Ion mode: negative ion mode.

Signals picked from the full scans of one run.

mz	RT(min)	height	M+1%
307.773	9.52	3.2e1	-
143.894	9.64	3.3e1	-
202.888	9.68	3.3e1	-
305.778	9.69	3.6e1	-
270.857	9.71	2.9e1	-
304.773	9.74	4.2e1	-
262.813	9.74	3.1e1	-
190.881	9.76	2.9e1	-
320.749	9.76	2.8e1	-
240.856	9.79	3.6e1	-
202.886	9.81	4.2e1	-
115.918	9.83	3.8e1	-
302.774	9.86	3.9e1	-
344.842	9.96	3.4e1	-
305.779	9.96	3.2e1	-
115.916	10.02	4.8e1	-
304.774	10.02	3.6e1	-
322.745	10.02	3.1e1	-
308.774	10.07	3.3e1	-
302.774	10.08	3.4e1	-
202.885	10.13	3.5e1	-
100.930	10.13	3.0e1	-
146.894	10.17	4.8e1	-
174.860	10.19	2.9e1	-
429.785	10.20	3.3e1	-
143.893	10.22	3.8e1	-
144.890	10.25	3.7e1	-
270.855	10.29	3.5e1	-
302.774	10.29	3.4e1	-
675.337	10.29	3.1e1	-
256.825	10.41	3.0e1	-
240.863	10.42	2.8e1	-
140.895	10.42	2.8e1	-
159.888	10.44	8.3e1	-
304.778	10.46	3.8e1	-
202.888	10.49	3.3e1	-
340.852	10.53	3.2e1	-
306.777	10.59	2.9e1	-
308.773	10.66	2.9e1	-
174.858	10.68	3.4e1	-
